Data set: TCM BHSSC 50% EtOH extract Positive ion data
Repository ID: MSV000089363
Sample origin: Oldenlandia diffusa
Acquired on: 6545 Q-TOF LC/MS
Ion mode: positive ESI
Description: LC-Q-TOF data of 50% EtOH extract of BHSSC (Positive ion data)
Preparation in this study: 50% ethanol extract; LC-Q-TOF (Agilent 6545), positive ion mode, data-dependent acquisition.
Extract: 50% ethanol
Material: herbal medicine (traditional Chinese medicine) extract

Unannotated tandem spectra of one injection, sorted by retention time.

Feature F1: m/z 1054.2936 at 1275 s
strong (>30%): 355.0690 281.0493 147.0646 221.0837
medium (5-30%): 341.0154 207.0307 429.0877 415.0379 266.9944 503.1065 295.0995 369.1191
weak (<5%): 129.0527 400.9949 474.9970 505.3104 489.0591

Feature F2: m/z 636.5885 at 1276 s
strong (>30%): 262.2531 111.0785
medium (5-30%): 280.2654 178.0568 145.1015 124.0042 233.2292 618.2709 207.9565 250.2524 250.1786
weak (<5%): 355.1390 537.3145

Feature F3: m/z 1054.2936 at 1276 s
strong (>30%): 281.0510 355.0689 221.0830 341.0163 147.0652
medium (5-30%): 429.0882 266.9988 415.0312 295.1004 207.0328 503.0985
weak (<5%): 326.9642 861.4631 274.1868 474.9935 369.1187

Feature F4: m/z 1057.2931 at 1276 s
strong (>30%): 281.0500 282.0480 147.0648 221.0827 429.0868 355.0687 341.0151 343.0153 357.0645 295.1052
medium (5-30%): 356.0708 342.0186 283.0495 431.0874 371.1255 207.0345 296.0988 222.0874 416.0334 326.9642 189.1677 492.0475 284.0428 224.0802 504.0998 415.0374 267.9961 223.0824

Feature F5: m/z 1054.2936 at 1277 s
strong (>30%): 281.0500 221.0840 355.0671 147.0652 341.0146 207.0310
medium (5-30%): 295.1019 415.0341 429.0889 266.9946 503.1082 183.0973 489.0612
weak (<5%): 317.1124 326.9644 475.0120 563.0668

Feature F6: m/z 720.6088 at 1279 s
strong (>30%): 309.2769
medium (5-30%): 173.0686 263.2377 216.1774 147.0822 173.1306 130.0800 189.1626 123.0437
weak (<5%): 492.1559 483.2528 307.2640 261.2231

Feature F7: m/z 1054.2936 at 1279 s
strong (>30%): 355.0682 221.0842 281.0493 341.0157
medium (5-30%): 207.0307 429.0875 147.0653 295.1005 503.1033 415.0320
weak (<5%): 493.3833 326.9626 176.9887 549.0134 291.2163 400.9961 266.9989

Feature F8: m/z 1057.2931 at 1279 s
strong (>30%): 281.0517 221.0827 357.0663 147.0658 355.0689 148.0653 356.0709 341.0182 222.0833 282.0533
medium (5-30%): 207.0334 295.1042 342.0216 278.2252 223.0885 283.0445 430.0830 429.0874 239.2334 370.1223 431.0945 297.0982 489.0536 149.0688 416.0256 417.0275 209.0294 358.0663

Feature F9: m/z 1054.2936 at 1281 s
strong (>30%): 355.0687 281.0493 221.0850 147.0658 341.0146 429.0892
medium (5-30%): 415.0358 207.0316 295.1004 326.9651 503.1061 969.7279 685.4183
weak (<5%): 549.0377 489.0498 400.9865 279.1726 266.9989 222.0881 475.0038 572.5031

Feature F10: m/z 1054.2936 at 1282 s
strong (>30%): 355.0695 281.0499 221.0830 207.0311 147.0653 341.0163 415.0338
medium (5-30%): 429.0874 295.1054 266.9943 400.9803 503.1058 369.1189
weak (<5%): 356.0622 475.0045 1035.6429 489.0491

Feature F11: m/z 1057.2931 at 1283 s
strong (>30%): 221.0824 357.0679 356.0684 355.0686 207.0314 283.0491 223.0786 147.0654 281.0505 282.0538 222.0833 358.0698
medium (5-30%): 295.1004 341.0150 121.0994 489.0539 328.9677 307.2662 461.9475 284.0458 209.0297 371.1074 431.0896 504.0912 217.1197 415.0319 223.1301 429.0876

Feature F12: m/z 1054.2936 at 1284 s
strong (>30%): 355.0683 221.0842 281.0514 147.0647 429.0885 207.0302
medium (5-30%): 341.0172 415.0361 267.0011 117.0525 295.0998 117.0704 503.1056 371.1005 475.0044
weak (<5%): 369.1187 326.9642 884.5479 489.0511 837.7134 149.0551

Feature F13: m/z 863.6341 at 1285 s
strong (>30%): 863.6345
medium (5-30%): 391.2399

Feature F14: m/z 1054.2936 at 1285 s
strong (>30%): 355.0682 221.0840 281.0501 341.0165
medium (5-30%): 147.0647 429.0874 295.1010 415.0328 207.0327 369.1190 503.1014 489.0465
weak (<5%): 577.1286 205.0502 145.0974 645.4621 460.9529 400.9813 191.0025 624.3792

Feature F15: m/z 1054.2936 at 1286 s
strong (>30%): 221.0841 281.0508 355.0681 147.0657 341.0158 207.0305
medium (5-30%): 429.0878 295.0999 266.9993 415.0363 503.1058
weak (<5%): 369.1164 400.9824 187.1096

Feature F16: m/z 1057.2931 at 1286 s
strong (>30%): 221.0842 281.0518 147.0651 356.0674 357.0672 355.0680 341.0151 207.0303 208.0315 223.0795 283.0483 224.0813 282.0507 342.0153
medium (5-30%): 343.0158 415.0369 432.0857 417.0305 430.0844 148.0649 149.0636 222.0830 296.1039 852.6677 266.9980 971.6346 988.7573 505.1096

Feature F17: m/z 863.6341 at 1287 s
strong (>30%): 863.6352
medium (5-30%): 120.0895 427.2200 201.1580 107.0490 173.1303 195.1142 203.1081 132.0099 421.2460
weak (<5%): 255.0800

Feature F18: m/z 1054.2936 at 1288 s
strong (>30%): 355.0682 221.0832 281.0505 147.0655 429.0889
medium (5-30%): 341.0166 207.0316 266.9988 400.9825 295.1004 415.0365 503.1084 369.1190 191.0026
weak (<5%): 326.9642 265.0253 193.1586 560.4371 947.9009 637.0828

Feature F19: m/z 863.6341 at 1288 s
strong (>30%): 863.6354
medium (5-30%): 339.1762 715.4131 117.0928 481.2637 179.0874
weak (<5%): 746.5878

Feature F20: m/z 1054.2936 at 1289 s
strong (>30%): 355.0686 221.0840 281.0501 429.0881 147.0653 341.0159 207.0299
medium (5-30%): 415.0347 295.0989 503.1010 266.9989 121.1002 400.9769
weak (<5%): 207.1397 326.9654 222.0839 248.9880 282.0515

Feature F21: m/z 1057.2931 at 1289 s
strong (>30%): 221.0833 281.0501 147.0660 222.0850 355.0674 282.0471 344.0148 356.0717 357.0685 341.0191
medium (5-30%): 430.0920 207.0305 295.0996 432.0913 297.0982 224.0850 415.0290 418.0316 283.0453 824.7950 343.0128 149.0636 266.9989 208.0368 223.0786 342.0159 429.0942 483.2376

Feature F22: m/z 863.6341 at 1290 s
strong (>30%): 863.6356
medium (5-30%): 109.1012 146.9816 208.1310 561.3049 607.2402
weak (<5%): 747.5712 589.5038

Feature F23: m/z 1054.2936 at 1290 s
strong (>30%): 355.0685 281.0500 221.0840 341.0183 147.0653 429.0843
medium (5-30%): 207.0305 415.0345 503.1061 326.9619 295.1040 266.9957 162.9691 534.9771 475.0035
weak (<5%): 597.2713 314.1338 460.9520 341.2191 255.2015 850.5394 400.9824 489.0543 1035.7988

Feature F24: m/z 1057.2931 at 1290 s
strong (>30%): 355.0681 221.0834 281.0511 356.0720 207.0316 283.0457 415.0320
medium (5-30%): 222.0838 209.0293 416.0349 357.0712 430.0894 341.0148 147.0627 429.0870 417.0325 208.0307 358.0681 267.0029 282.0508 284.0459 105.0701 345.3264 343.0150 224.0813 432.0818 297.1578 295.0994

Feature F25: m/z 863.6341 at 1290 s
strong (>30%): 863.6365
medium (5-30%): 108.0673 133.0676 453.3388 137.0561 207.0991
weak (<5%): 189.0533 827.6882 831.6201

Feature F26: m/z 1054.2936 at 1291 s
strong (>30%): 355.0695 221.0840 281.0512 341.0159 147.0647 207.0304
medium (5-30%): 429.0857 266.9968 295.1043 131.0840 415.0390 229.1444
weak (<5%): 225.0406 400.9825 503.1130 460.9523 171.1006 489.0490 781.7358 355.3126 552.3558 474.9897 326.9705

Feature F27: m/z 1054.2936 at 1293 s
strong (>30%): 281.0489 355.0684 221.0834 341.0154
medium (5-30%): 147.0656 207.0322 429.0891 266.9989 415.0356 503.1056 369.1246
weak (<5%): 1016.6721 326.9642 295.1053

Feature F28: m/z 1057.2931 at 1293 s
strong (>30%): 281.0500 355.0685 222.0831 147.0653 221.0836 357.0654 430.0831
medium (5-30%): 207.0310 282.0521 148.0636 356.0710 342.0183 297.1104 283.0494 341.0195 343.0103 223.0788 208.0316 266.9940 284.0478 343.0285 415.0354 505.1051 431.0837 504.0988 269.9938 506.1034 418.0306

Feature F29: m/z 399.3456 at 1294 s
strong (>30%): 111.0425
medium (5-30%): 131.1612 237.1047
weak (<5%): 109.1012

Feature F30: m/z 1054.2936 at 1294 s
strong (>30%): 281.0487 355.0687 221.0839 341.0163 415.0346 207.0317
medium (5-30%): 429.0860 147.0653 295.1001 369.1189 503.1065 111.0418 266.9989
weak (<5%): 439.2655 428.2570 489.0466 352.2526 400.9760 537.4667 577.1326 969.7387 194.0918

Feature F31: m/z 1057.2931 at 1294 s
strong (>30%): 221.0824 356.0707 355.0689 281.0503 283.0475 357.0642 342.0153 341.0167 148.0651
medium (5-30%): 147.0654 343.0177 415.0389 209.0140 358.0707 430.0869 431.0886 207.0303 416.0328 267.9997 223.0784 432.0928 268.9913 417.0416 295.0994 282.0531 429.0870 370.1157 371.1273

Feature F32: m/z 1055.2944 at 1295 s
strong (>30%): 355.0684 281.0494 221.0839 147.0648 282.0513 207.0314 341.0156 356.0674 429.0878
medium (5-30%): 430.0906 148.0688 400.9854 503.1074 295.1003 416.0404 149.0430 208.0336 266.9989 415.0296 222.0814 504.0992 372.1003 593.4850
weak (<5%): 490.0607 387.2039 550.0182 510.2963 301.2157

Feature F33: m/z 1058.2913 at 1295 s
strong (>30%): 281.0479 282.0501 221.0800 283.0469 207.0314 357.0649 358.0642 341.0171 356.0706 431.0893 355.0692 209.0258 147.0634
medium (5-30%): 343.0096 223.0784 505.1075 295.0998 415.0390 342.0114 429.0870 433.0851 370.1228 266.0225 313.1646 1021.7822 1045.4451 297.0984 222.0789

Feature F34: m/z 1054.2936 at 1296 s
strong (>30%): 355.0681 281.0508 221.0832 429.0861
medium (5-30%): 341.0165 415.0382 147.0652 207.0306 369.1241 266.9972 326.9644 139.0731 223.0641
weak (<5%): 120.1009 121.0997 464.2314 152.1139 109.0650

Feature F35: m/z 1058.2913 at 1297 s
strong (>30%): 221.0825 355.0676 343.0155 357.0644 147.0660 356.0659 149.0603 282.0522 148.0664 281.0478 223.0803
medium (5-30%): 283.0542 285.0440 222.0860 431.0869 207.0302 430.0902 342.0126 359.0661 477.0032 297.1042 224.0813 295.1079 429.0870 429.3368 269.1895 341.0531 340.0387

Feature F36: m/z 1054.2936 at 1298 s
strong (>30%): 355.0693 281.0495 221.0847 341.0158 147.0655
medium (5-30%): 429.0877 295.1029 207.0323 415.0337 503.1058 266.9949 369.1121 413.0552
weak (<5%): 489.0459 248.9880 223.0629 400.9824 165.0873 326.9642

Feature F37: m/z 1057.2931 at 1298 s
strong (>30%): 147.0655 221.0820 281.0492 355.0674 356.0658 207.0303 222.0835
medium (5-30%): 282.0508 357.0680 431.0874 429.0898 149.0610 430.0876 283.0503 268.9969 416.0353 418.0308 504.1046 341.0205 223.0800 474.9970 148.0649 358.0706 267.0000 328.9614 417.0285 250.9831
weak (<5%): 342.0114

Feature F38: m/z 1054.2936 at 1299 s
strong (>30%): 355.0680 281.0500 221.0840 147.0653 207.0309
medium (5-30%): 341.0157 429.0851 295.1002 415.0371 123.0436
weak (<5%): 291.1927 400.9816 266.9950 186.1504 416.0241 267.9998

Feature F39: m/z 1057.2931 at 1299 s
strong (>30%): 281.0494 357.0670 221.0821 207.0328 356.0726 355.0680 222.0833 430.0907
medium (5-30%): 341.0160 147.0653 268.9968 342.0178 283.0488 282.0507 343.0104 418.0306 267.9940 148.0649 358.0688 477.0033 504.1221 812.5596 295.0994 292.1554 209.0297 298.0825 296.0979 284.0516

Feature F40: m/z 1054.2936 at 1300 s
strong (>30%): 355.0694 281.0499 221.0843 147.0655 341.0166
medium (5-30%): 415.0388 207.0313 429.0905 503.1044 266.9990 295.1039 147.9808
weak (<5%): 326.9642 400.9883 222.0830 475.0048 430.0893 223.0629 549.0218 242.2480 369.1320

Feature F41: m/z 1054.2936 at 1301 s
strong (>30%): 355.0688 281.0508 221.0839 147.0646
medium (5-30%): 341.0155 415.0321 429.0866 207.0308 295.0998 489.0558 266.9988 503.1049
weak (<5%): 369.1187 282.0476 431.0873 480.3216 356.0716 534.9611 263.1245

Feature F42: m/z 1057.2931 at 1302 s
strong (>30%): 355.0695 221.0827 207.0312 281.0500 147.0652 148.0667 357.0703 343.0152 432.0857 429.0894
medium (5-30%): 283.0454 431.0875 415.0390 430.0869 282.0558 222.0830 416.0347 295.1053 208.0313 341.0153 356.0692 223.0836 475.0017 370.1157 296.0979 358.0700 401.9798 503.0980

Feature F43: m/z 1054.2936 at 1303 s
strong (>30%): 355.0678 281.0496 147.0654 221.0839 207.0311
medium (5-30%): 341.0166 415.0341 429.0880 503.0996 266.9987 326.9642 203.0502 149.0467 800.5906 342.0129
weak (<5%): 124.1197 369.1188 400.9768 474.9970 392.3138

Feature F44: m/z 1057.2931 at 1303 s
strong (>30%): 221.0837 281.0503 355.0677 282.0488 356.0707 341.0156 147.0656
medium (5-30%): 207.0308 222.0824 357.0644 149.0594 208.0411 223.0794 429.0934 430.0883 343.0166 284.0458 358.0635 148.0650 505.0989 400.9893 113.1058 328.9614 342.0129 431.0842 432.0856 415.0420 506.1034

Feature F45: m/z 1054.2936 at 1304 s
strong (>30%): 221.0840 355.0687 281.0486 341.0155 147.0651
medium (5-30%): 207.0334 415.0372 295.1010 429.0836 503.1117 400.9876 369.1210
weak (<5%): 199.0746 489.0498 326.9651 460.9523 173.1323 266.9986

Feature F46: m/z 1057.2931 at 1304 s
strong (>30%): 355.0706 147.0641 357.0656 222.0839 282.0521 221.0841 281.0526
medium (5-30%): 342.0209 295.1032 284.0468 416.0340 358.0641 356.0671 149.0668 207.0302 223.0767 431.0808 430.0835 343.0157 341.0203 344.0218 296.0980 283.0504 490.0556 505.1050 266.9989 432.0927 224.0813

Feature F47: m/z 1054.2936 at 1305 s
strong (>30%): 355.0688 221.0840 281.0499 147.0653
medium (5-30%): 341.0158 429.0882 207.0303 415.0356 503.1065 267.0005 295.0996
weak (<5%): 288.1273 326.9647 949.6154

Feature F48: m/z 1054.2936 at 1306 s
strong (>30%): 355.0698 281.0499 221.0839 147.0649 429.0873 341.0160 415.0323
medium (5-30%): 207.0312 266.9987 503.1059 295.1006 326.9657 400.9760
weak (<5%): 369.1187 534.9691 568.3561 489.0612 375.2346

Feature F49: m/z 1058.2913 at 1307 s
strong (>30%): 281.0480 221.0830 357.0681 283.0448 147.0654 343.0101 223.0823 222.0875 355.0685 431.0872
medium (5-30%): 919.7791 432.0828 417.0334 358.0641 297.0987 341.0148 295.1021 282.0508 296.1037 150.0616 490.0481 209.0297 430.0902 207.0327 325.9835 269.0057 190.9977 426.2273

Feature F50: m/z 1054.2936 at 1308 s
strong (>30%): 355.0683 221.0836 281.0500 341.0158
medium (5-30%): 147.0652 207.0311 415.0355 429.0887 295.1023 503.1058 326.9653 266.9984
weak (<5%): 400.9860 969.7387 489.0466 149.0974 151.1133 443.1433 127.0758

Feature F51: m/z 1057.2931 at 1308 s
strong (>30%): 355.0676 147.0655 221.0844 356.0728 281.0506 207.0303 282.0495 341.0194 357.0696
medium (5-30%): 222.0869 342.0173 429.0850 118.0597 283.0467 415.0350 431.0873 223.0785 209.0297 284.0505 430.0900 418.0306 462.9437 298.0999 295.1027 550.0262 148.0666 371.1279 344.0155
